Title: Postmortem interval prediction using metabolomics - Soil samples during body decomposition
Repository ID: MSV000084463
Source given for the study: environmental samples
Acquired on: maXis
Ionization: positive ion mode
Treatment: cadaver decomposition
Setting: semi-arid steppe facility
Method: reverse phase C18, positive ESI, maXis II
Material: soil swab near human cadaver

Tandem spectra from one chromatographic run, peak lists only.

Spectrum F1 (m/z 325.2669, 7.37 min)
325.271 (999), 323.149 (66), 307.214 (47), 297.195 (75), 291.275 (80), 291.185 (80), 289.298 (77), 280.254 (113), 267.274 (187), 267.162 (72), 265.203 (62), 253.218 (33), 227.122 (84), 225.873 (57), 191.180 (74), 183.073 (74), 135.116 (77), 129.073 (68), 95.088 (77), 91.055 (69), 81.066 (114).

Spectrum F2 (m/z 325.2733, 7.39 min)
309.222 (586), 306.187 (775), 305.294 (603), 289.184 (913), 265.246 (603), 263.231 (948), 183.098 (896), 181.150 (999), 167.141 (965), 97.098 (913).

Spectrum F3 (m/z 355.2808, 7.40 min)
355.281 (999), 353.307 (62), 353.264 (114), 353.200 (56), 349.324 (77), 338.272 (56), 335.240 (48), 331.303 (144), 319.288 (117), 318.262 (70), 313.302 (54), 313.265 (48), 295.274 (72), 283.170 (66), 278.279 (110), 261.227 (144), 253.206 (89), 251.163 (46), 222.050 (52), 203.179 (56), 201.168 (55), 193.157 (51), 193.086 (93), 182.066 (56), 156.132 (52), 121.066 (67), 111.117 (121), 109.107 (67).

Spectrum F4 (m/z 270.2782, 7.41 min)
270.275 (999), 253.201 (13), 252.244 (26), 251.205 (45), 229.180 (71), 189.113 (58), 171.109 (80), 153.156 (60), 97.087 (60).

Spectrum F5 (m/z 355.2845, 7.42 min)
355.284 (999), 353.308 (110), 353.266 (58), 339.272 (58), 336.292 (39), 336.256 (16), 335.302 (52), 335.269 (105), 335.201 (50), 332.317 (66), 331.292 (202), 313.273 (92), 307.306 (35), 279.232 (48), 261.214 (70), 261.006 (29), 253.284 (23), 253.172 (64), 207.180 (54), 184.135 (69), 175.095 (57), 169.119 (61), 165.132 (56), 161.095 (53), 147.080 (21), 131.065 (96), 129.064 (74), 83.088 (81).

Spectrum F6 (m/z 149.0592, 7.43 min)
149.060 (999), 105.027 (197).

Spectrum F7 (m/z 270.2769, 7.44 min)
270.276 (999), 254.245 (76), 251.239 (76), 233.188 (58), 171.126 (130), 159.123 (87), 125.098 (87), 109.101 (147), 107.082 (123), 93.065 (114).

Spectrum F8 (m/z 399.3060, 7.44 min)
399.307 (999), 397.375 (70), 397.332 (165), 397.280 (177), 397.240 (60), 394.391 (42), 383.344 (34), 381.317 (70), 379.328 (66), 359.020 (81), 357.202 (43), 355.287 (49), 337.093 (54), 336.202 (47), 312.279 (64), 273.251 (50), 272.248 (38), 265.045 (55), 261.246 (88), 237.152 (68), 227.124 (34), 207.125 (59), 199.135 (55), 186.132 (119), 137.079 (58), 129.090 (102), 107.083 (59), 99.084 (105).

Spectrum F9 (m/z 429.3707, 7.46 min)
429.366 (702), 427.366 (293), 427.307 (999), 413.374 (234), 412.363 (425), 411.358 (331), 394.375 (165), 393.336 (312), 384.318 (184), 381.316 (165), 353.322 (165), 329.318 (169), 299.184 (209), 297.235 (165), 285.260 (181), 263.245 (262), 245.228 (178), 243.171 (178), 234.236 (165), 221.228 (206), 221.079 (244), 191.126 (203), 189.130 (165), 181.051 (181), 160.087 (175), 159.117 (172), 121.097 (187), 109.099 (219).

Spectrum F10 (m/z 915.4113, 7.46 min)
913.595 (15), 898.615 (14), 605.303 (13), 603.321 (66), 602.310 (333), 601.307 (999), 601.204 (80), 601.043 (20), 546.217 (13), 545.236 (26), 545.181 (17), 527.242 (29), 527.171 (13), 500.233 (13), 499.239 (46), 489.182 (13), 471.194 (17), 471.144 (20), 456.325 (14), 427.182 (19), 316.094 (18), 315.094 (133), 300.048 (17), 287.094 (18), 277.057 (13), 259.032 (41), 213.009 (16), 179.063 (14).

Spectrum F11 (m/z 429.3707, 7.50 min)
427.343 (999), 427.299 (767), 412.372 (528), 411.351 (471), 395.330 (387), 367.280 (429), 313.259 (548), 283.268 (485), 271.205 (689), 246.199 (542), 231.211 (394), 229.152 (408), 191.172 (373), 189.120 (443), 175.136 (366), 171.121 (464), 153.100 (500), 149.127 (401), 144.061 (492), 125.059 (408), 123.118 (387), 121.102 (422), 111.113 (380), 111.078 (373), 109.104 (528), 97.091 (471), 95.051 (500), 93.073 (464).

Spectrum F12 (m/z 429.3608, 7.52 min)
427.359 (505), 427.318 (666), 427.280 (408), 427.199 (430), 412.354 (989), 411.357 (999), 411.318 (827), 394.304 (655), 393.348 (682), 386.166 (403), 295.231 (655), 269.222 (446), 259.159 (392), 255.208 (446), 240.183 (381), 225.058 (381), 223.144 (435), 219.114 (414), 189.117 (419), 177.131 (387), 173.141 (387), 169.099 (376), 163.150 (457), 163.108 (564), 161.130 (714), 159.112 (478), 125.057 (376), 105.074 (414).

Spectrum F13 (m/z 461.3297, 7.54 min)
461.326 (863), 459.365 (277), 459.272 (174), 445.349 (150), 444.329 (386), 443.324 (999), 443.274 (556), 442.365 (339), 441.378 (381), 425.303 (236), 423.354 (181), 416.354 (207), 415.304 (348), 397.309 (260), 303.169 (155), 275.274 (179), 257.211 (172), 237.158 (167), 215.111 (172), 207.102 (184), 193.092 (150), 189.084 (174), 187.101 (162), 181.043 (160), 145.114 (165), 123.064 (160), 105.071 (205), 93.073 (162).

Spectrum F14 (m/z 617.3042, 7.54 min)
617.308 (999), 615.471 (58), 615.427 (132), 615.383 (65), 614.432 (56), 614.388 (50), 571.425 (54), 515.242 (43), 487.154 (45), 411.361 (60), 409.220 (39), 405.142 (37), 397.306 (54), 365.105 (37), 337.101 (107), 333.086 (37), 331.079 (49), 315.097 (208), 303.215 (39), 275.030 (40), 270.139 (43), 269.130 (129), 267.174 (38), 261.108 (45), 259.034 (123), 254.163 (39), 221.223 (42), 169.123 (43).

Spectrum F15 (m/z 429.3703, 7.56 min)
429.365 (999), 427.338 (545), 427.299 (231), 412.361 (399), 411.353 (280), 393.344 (199), 383.360 (127), 328.263 (134), 313.238 (140), 299.231 (174), 285.262 (212), 274.183 (131), 273.261 (134), 271.199 (289), 253.192 (208), 243.208 (163), 239.171 (229), 214.159 (138), 201.141 (136), 199.134 (221), 177.126 (138), 175.112 (344), 159.111 (129), 114.090 (144), 96.036 (170), 93.048 (131), 91.057 (157), 85.064 (140).

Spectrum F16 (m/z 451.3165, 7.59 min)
449.340 (999), 449.287 (417), 449.241 (497), 449.211 (625), 448.341 (429), 433.359 (784), 431.362 (601), 415.327 (417), 413.322 (650), 412.356 (423), 407.936 (386), 372.337 (386), 329.300 (478), 321.230 (325), 293.235 (331), 283.259 (864), 264.154 (368), 259.191 (331), 221.211 (595), 219.135 (386), 194.189 (337), 191.145 (362), 189.006 (319), 177.168 (331), 173.130 (417), 169.094 (472), 121.098 (380), 105.069 (386).

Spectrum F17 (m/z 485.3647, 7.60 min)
483.334 (999), 482.330 (270), 470.365 (276), 469.356 (443), 469.313 (267), 467.398 (209), 466.349 (186), 439.339 (196), 426.360 (202), 425.332 (613), 425.248 (299), 423.320 (279), 313.277 (411), 307.237 (218), 294.208 (235), 283.154 (299), 233.149 (521), 233.079 (202), 231.124 (254), 213.099 (482), 192.184 (299), 191.177 (736), 185.097 (228), 179.138 (186), 175.095 (373), 124.126 (238), 95.089 (206), 93.056 (276).

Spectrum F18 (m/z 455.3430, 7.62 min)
453.346 (999), 440.359 (181), 438.340 (149), 437.351 (657), 437.329 (436), 408.284 (190), 395.302 (142), 315.176 (154), 301.193 (140), 269.229 (144), 253.138 (140), 251.049 (342), 249.173 (154), 243.217 (142), 215.137 (140), 209.133 (178), 207.156 (166), 205.172 (176), 201.166 (193), 191.140 (154), 189.124 (142), 171.103 (233), 160.122 (152), 135.069 (142), 128.072 (140), 123.018 (166), 121.094 (231), 107.090 (142).

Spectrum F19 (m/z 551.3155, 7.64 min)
551.317 (999), 549.371 (112), 549.327 (125), 549.235 (52), 548.383 (60), 531.398 (53), 515.322 (57), 451.285 (58), 449.326 (55), 371.116 (78), 347.192 (66), 337.109 (82), 324.241 (62), 300.139 (62), 287.131 (51), 284.977 (74), 191.075 (79), 178.114 (59), 163.071 (74), 162.138 (52), 155.164 (68), 133.077 (55), 129.071 (65), 127.041 (64), 117.089 (52), 102.063 (53), 101.041 (56), 91.057 (81).

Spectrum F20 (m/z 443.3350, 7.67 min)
443.331 (999), 441.364 (234), 441.312 (280), 427.342 (184), 425.333 (86), 423.375 (133), 423.351 (101), 423.290 (98), 405.322 (73), 389.170 (82), 343.152 (75), 333.106 (106), 319.221 (87), 281.242 (80), 273.183 (72), 269.230 (109), 259.233 (79), 247.242 (73), 246.226 (82), 233.211 (92), 225.133 (136), 219.177 (83), 213.166 (88), 211.151 (82), 203.174 (140), 183.135 (92), 174.126 (88), 165.083 (83).

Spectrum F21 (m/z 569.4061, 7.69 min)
567.539 (371), 567.392 (701), 567.364 (748), 566.369 (476), 548.521 (314), 487.362 (387), 411.364 (303), 377.264 (319), 376.324 (288), 350.226 (366), 327.285 (330), 310.250 (293), 284.269 (947), 283.265 (575), 283.225 (319), 283.107 (319), 276.149 (324), 267.249 (298), 266.249 (999), 265.245 (481), 261.099 (293), 247.245 (497), 211.132 (288), 203.105 (455), 180.102 (319), 153.127 (293), 139.110 (356), 95.087 (371).

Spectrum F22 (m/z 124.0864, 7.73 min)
124.086 (999), 104.212 (104).

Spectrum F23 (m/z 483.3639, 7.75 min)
483.366 (999), 481.392 (42), 481.354 (120), 480.318 (25), 467.379 (23), 463.430 (26), 445.366 (33), 443.229 (25), 313.272 (22), 240.243 (23), 227.132 (70), 221.150 (24), 189.109 (119), 181.093 (25), 173.097 (36), 172.087 (21), 171.104 (58), 167.109 (21), 164.074 (22), 161.134 (25), 143.114 (34), 126.101 (35), 125.088 (22), 99.122 (22), 97.104 (40), 95.089 (38), 87.038 (22), 83.093 (21).

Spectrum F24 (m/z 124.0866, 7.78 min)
124.089 (999), 124.058 (236), 124.024 (181).

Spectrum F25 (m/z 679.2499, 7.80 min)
677.466 (67), 676.461 (29), 661.446 (21), 563.352 (26), 505.340 (22), 467.332 (37), 447.306 (22), 409.278 (22), 367.147 (46), 366.139 (188), 365.135 (999), 355.156 (24), 339.133 (23), 338.104 (211), 338.029 (23), 337.104 (585), 336.972 (23), 335.148 (33), 331.208 (38), 289.203 (26), 253.109 (28), 244.107 (21), 237.111 (25), 234.072 (26), 233.083 (23), 201.098 (21), 178.048 (24), 175.124 (39).

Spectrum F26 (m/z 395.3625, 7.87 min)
395.364 (999), 377.319 (96), 353.325 (105), 325.282 (72), 289.274 (71), 287.276 (95), 283.240 (81), 273.255 (96), 261.254 (80), 229.191 (83), 227.143 (98), 225.076 (85), 215.159 (126), 213.154 (99), 191.149 (81), 187.148 (129), 163.144 (105), 160.123 (235), 159.119 (208), 139.135 (95), 138.139 (68), 138.114 (69), 113.063 (69), 111.086 (88), 109.105 (68), 105.070 (125), 93.062 (83), 85.062 (75).

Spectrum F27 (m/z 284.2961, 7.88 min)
284.296 (999), 266.137 (107), 265.247 (220), 265.153 (119), 264.168 (53), 260.807 (204), 247.178 (198), 223.074 (176), 219.170 (173), 178.148 (163), 161.031 (192), 153.122 (214), 143.052 (122), 141.164 (82), 141.110 (166), 125.094 (148).

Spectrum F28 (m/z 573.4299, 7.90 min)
573.428 (999), 571.408 (143), 414.301 (71), 387.355 (90), 366.125 (81), 365.138 (186), 365.076 (69), 341.306 (74), 338.107 (140), 337.099 (294), 317.166 (83), 305.103 (67), 277.211 (85), 275.153 (76), 261.110 (108), 261.061 (72), 259.137 (83), 246.222 (68), 239.136 (72), 237.121 (68), 233.074 (80), 219.161 (71), 215.139 (67), 201.186 (68), 197.107 (81), 191.140 (81), 109.101 (96), 95.091 (68).

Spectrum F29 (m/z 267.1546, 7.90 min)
265.158 (685), 251.193 (999), 249.147 (685).

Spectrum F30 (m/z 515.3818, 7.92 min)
513.423 (733), 513.350 (531), 512.426 (999), 497.385 (337), 496.415 (270), 496.384 (333), 455.355 (299), 455.318 (346), 437.335 (396), 397.337 (266), 396.334 (341), 395.341 (662), 395.312 (447), 375.324 (299), 287.167 (266), 279.222 (375), 247.161 (329), 233.151 (333), 229.192 (316), 219.134 (249), 215.186 (249), 203.174 (329), 176.155 (274), 174.116 (295), 173.127 (266), 149.091 (316), 147.116 (320), 135.123 (257).

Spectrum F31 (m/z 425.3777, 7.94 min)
423.331 (952), 409.338 (610), 407.372 (814), 387.272 (573), 367.198 (712), 284.223 (638), 281.219 (610), 271.225 (684), 269.218 (620), 267.189 (564), 261.195 (508), 260.241 (740), 245.191 (508), 233.199 (620), 227.169 (601), 209.141 (536), 205.201 (777), 201.170 (675), 193.146 (712), 191.182 (657), 189.157 (999), 173.127 (508), 163.144 (684), 161.133 (536), 147.119 (518), 131.072 (601), 123.121 (759), 121.097 (795).

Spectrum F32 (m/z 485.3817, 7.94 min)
485.379 (999), 483.338 (88), 471.323 (44), 468.314 (27), 467.326 (29), 466.323 (25), 465.353 (40), 427.285 (36), 425.228 (25), 387.250 (34), 371.228 (27), 360.350 (25), 352.049 (25), 275.165 (34), 271.160 (38), 245.212 (28), 209.116 (35), 207.208 (36), 201.154 (41), 188.149 (40), 186.149 (27), 173.133 (29), 172.090 (38), 153.048 (34), 139.097 (42), 133.067 (29), 113.100 (29), 99.083 (36).

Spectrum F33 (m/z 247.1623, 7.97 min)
247.166 (937), 206.138 (143), 124.091 (999), 108.095 (143).

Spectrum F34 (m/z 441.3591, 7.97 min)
439.373 (610), 439.331 (333), 426.368 (290), 425.341 (876), 423.325 (999), 422.301 (469), 421.345 (462), 403.370 (358), 331.265 (290), 317.279 (308), 312.274 (290), 301.224 (302), 287.178 (518), 240.136 (506), 223.178 (333), 215.147 (314), 212.115 (388), 203.186 (345), 185.127 (302), 183.095 (425), 161.103 (506), 159.116 (284), 143.071 (308), 125.100 (351), 123.086 (351), 120.067 (407), 107.088 (382), 95.085 (314).

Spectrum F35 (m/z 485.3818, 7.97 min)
485.387 (999), 483.407 (290), 483.367 (210), 483.332 (306), 483.179 (98), 482.992 (94), 482.386 (183), 469.250 (145), 467.339 (127), 466.284 (120), 465.366 (145), 443.230 (94), 379.343 (123), 320.214 (170), 299.050 (94), 295.236 (98), 246.139 (109), 227.109 (158), 209.123 (187), 191.096 (89), 189.109 (109), 187.155 (116), 179.185 (129), 171.059 (154), 127.056 (147), 123.121 (98), 93.050 (96), 77.037 (136).

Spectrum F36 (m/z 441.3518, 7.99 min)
441.355 (999), 439.374 (76), 439.322 (110), 425.393 (72), 425.353 (139), 423.322 (86), 422.307 (84), 407.276 (61), 405.374 (91), 383.313 (74), 367.318 (60), 343.283 (73), 297.235 (71), 280.276 (70), 257.209 (62), 256.034 (73), 237.137 (67), 219.210 (73), 217.161 (64), 205.158 (70), 201.166 (59), 191.149 (96), 187.080 (85), 183.101 (91), 177.166 (62), 145.098 (95), 137.139 (60), 95.074 (70).

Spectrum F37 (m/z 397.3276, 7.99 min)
397.326 (999), 395.363 (158), 395.312 (59), 395.247 (60), 395.029 (45), 380.393 (41), 380.350 (54), 379.317 (55), 377.287 (86), 337.072 (44), 329.237 (41), 289.274 (45), 280.243 (67), 277.232 (43), 263.223 (66), 211.170 (54), 203.178 (66), 199.136 (106), 191.175 (92), 185.107 (76), 153.078 (63), 148.091 (47), 146.108 (55), 135.124 (48), 125.058 (98), 112.119 (104), 110.106 (59), 95.056 (100).

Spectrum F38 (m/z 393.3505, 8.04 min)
393.351 (999), 310.252 (119), 282.211 (129), 255.199 (198), 255.133 (137), 253.169 (168), 241.194 (135), 241.169 (137), 239.186 (135), 215.137 (121), 201.166 (375), 199.146 (291), 173.134 (184), 172.129 (121), 167.036 (147), 165.161 (141), 161.126 (172), 159.119 (174), 159.045 (115), 147.130 (149), 139.150 (153), 123.111 (117), 119.082 (143), 109.100 (129), 105.063 (119), 91.043 (131), 89.054 (119), 83.087 (117).

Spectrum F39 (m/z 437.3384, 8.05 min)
437.339 (999), 428.003 (13), 420.351 (15), 419.324 (24), 376.298 (10), 361.280 (10), 336.239 (12), 296.238 (11), 293.226 (11), 284.257 (12), 283.150 (11), 281.172 (20), 235.163 (18), 227.137 (10), 221.137 (13), 213.118 (11), 211.146 (11), 207.095 (12), 200.076 (9), 193.103 (11), 191.147 (9), 183.114 (13), 175.150 (10), 175.130 (10), 160.113 (11), 156.096 (12), 127.078 (14), 107.084 (11).

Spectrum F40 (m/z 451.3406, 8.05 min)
449.319 (999), 436.374 (87), 432.355 (125), 421.316 (156), 395.271 (158), 365.142 (107), 305.097 (100), 287.266 (118), 281.260 (115), 261.183 (125), 247.175 (105), 247.151 (176), 241.196 (148), 235.160 (105), 233.157 (123), 226.174 (115), 223.235 (189), 217.148 (87), 213.078 (100), 211.103 (69), 201.165 (105), 187.147 (153), 183.121 (151), 179.107 (97), 169.092 (107), 163.146 (100), 139.074 (125), 137.138 (130).

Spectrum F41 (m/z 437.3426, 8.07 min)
437.341 (999), 435.380 (44), 435.315 (35), 419.341 (35), 417.371 (32), 412.715 (28), 401.303 (26), 390.333 (20), 341.258 (19), 321.171 (23), 287.235 (27), 273.228 (19), 249.080 (22), 231.138 (33), 211.223 (23), 205.197 (26), 199.119 (24), 196.133 (21), 195.085 (20), 187.152 (30), 185.126 (24), 179.078 (23), 173.109 (21), 172.118 (20), 165.159 (31), 137.120 (19), 114.068 (24), 109.067 (26).

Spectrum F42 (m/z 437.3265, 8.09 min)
435.331 (999), 422.357 (601), 421.335 (486), 419.412 (424), 393.322 (566), 359.062 (610), 312.076 (415), 281.187 (398), 274.065 (442), 272.250 (407), 259.105 (460), 257.192 (398), 257.155 (468), 243.190 (371), 241.164 (442), 240.089 (398), 239.182 (654), 239.141 (407), 233.180 (486), 231.130 (433), 231.110 (424), 227.064 (371), 199.135 (433), 189.160 (468), 189.127 (566), 173.124 (398), 157.102 (477), 149.096 (407).

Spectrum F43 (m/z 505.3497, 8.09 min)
505.349 (999), 503.382 (79), 503.352 (26), 503.308 (32), 502.319 (78), 487.417 (47), 481.361 (100), 467.352 (91), 466.340 (54), 464.362 (33), 464.332 (27), 463.351 (119), 463.277 (49), 445.280 (35), 437.185 (40), 415.420 (18), 379.332 (40), 365.314 (34), 317.135 (56), 307.215 (29), 263.156 (67), 249.098 (50), 247.083 (50), 205.076 (70), 201.167 (45), 199.133 (49), 137.110 (41), 112.074 (53).

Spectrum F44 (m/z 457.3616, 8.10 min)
455.370 (944), 455.329 (999), 455.272 (400), 441.359 (544), 439.339 (882), 412.381 (345), 387.242 (365), 317.316 (489), 269.230 (352), 261.181 (455), 246.111 (331), 245.227 (558), 243.164 (434), 241.196 (372), 234.150 (365), 233.190 (386), 231.169 (468), 231.146 (324), 225.167 (310), 213.115 (482), 203.153 (400), 203.109 (379), 193.124 (400), 185.135 (751), 177.158 (345), 163.148 (338), 149.046 (310), 135.117 (386).

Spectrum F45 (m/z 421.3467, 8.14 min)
421.345 (999), 419.325 (300), 419.245 (147), 363.350 (156), 352.061 (172), 349.179 (184), 349.093 (162), 305.217 (187), 293.090 (156), 282.118 (203), 269.211 (200), 257.198 (150), 255.176 (137), 243.219 (156), 243.147 (131), 229.158 (275), 227.174 (137), 207.160 (162), 203.188 (156), 189.170 (194), 180.983 (203), 179.180 (325), 179.093 (147), 167.008 (172), 157.108 (144), 147.112 (140), 129.832 (150), 95.080 (169).

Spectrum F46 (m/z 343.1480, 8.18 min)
341.258 (47), 324.892 (66), 257.242 (100), 164.082 (189), 164.058 (178), 163.074 (999), 106.041 (121), 105.033 (340).

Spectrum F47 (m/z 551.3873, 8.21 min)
551.391 (999), 549.371 (316), 549.290 (63), 548.614 (37), 548.507 (35), 536.422 (53), 533.380 (35), 533.349 (44), 530.388 (49), 363.233 (43), 355.108 (37), 335.175 (44), 325.766 (49), 325.230 (33), 314.281 (39), 309.278 (35), 293.172 (78), 292.115 (34), 285.137 (46), 269.247 (48), 257.139 (59), 248.128 (39), 211.091 (109), 195.136 (63), 195.109 (33), 170.086 (34), 167.071 (50), 143.062 (36).

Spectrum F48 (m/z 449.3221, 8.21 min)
449.316 (999), 447.363 (297), 447.328 (379), 447.240 (167), 446.200 (118), 434.452 (44), 434.360 (79), 433.337 (144), 431.383 (76), 429.329 (123), 415.378 (144), 415.304 (156), 411.342 (94), 409.280 (123), 401.336 (115), 391.321 (115), 383.297 (85), 275.110 (144), 247.152 (138), 215.216 (162), 181.082 (132), 170.083 (197), 165.095 (56), 121.103 (188).

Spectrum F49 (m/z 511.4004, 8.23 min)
509.438 (331), 509.362 (999), 509.272 (252), 508.449 (159), 508.364 (252), 472.448 (196), 437.328 (149), 423.346 (182), 377.272 (196), 369.287 (177), 341.270 (135), 333.183 (140), 309.243 (317), 281.220 (257), 267.266 (350), 245.146 (215), 243.130 (140), 227.121 (238), 214.121 (289), 207.104 (336), 196.117 (187), 189.117 (378), 179.110 (163), 171.101 (289), 171.063 (243), 125.098 (448), 123.120 (299), 97.097 (402).

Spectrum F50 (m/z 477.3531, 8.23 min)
477.357 (999), 475.383 (74), 475.351 (154), 461.351 (168), 458.376 (67), 435.286 (21), 418.349 (63), 413.305 (44), 373.290 (84), 369.350 (72), 361.189 (63), 359.259 (57), 343.288 (111), 303.229 (231), 279.211 (32), 273.133 (143), 253.020 (111), 205.098 (92), 195.112 (93), 176.105 (97), 167.064 (97), 163.081 (109), 153.001 (137), 144.107 (128).

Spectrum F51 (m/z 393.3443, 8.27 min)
393.340 (999), 360.199 (188), 309.252 (251), 295.240 (188), 251.178 (161), 243.200 (192), 241.201 (278), 239.229 (180), 225.156 (192), 211.142 (165), 193.186 (137), 187.140 (188), 171.106 (176), 169.097 (212), 161.121 (219), 157.113 (380), 149.025 (137), 147.118 (192), 139.076 (313), 137.122 (266), 133.097 (180), 133.089 (133), 107.083 (345), 97.058 (259), 85.098 (184), 84.099 (278), 83.087 (642), 81.063 (317).
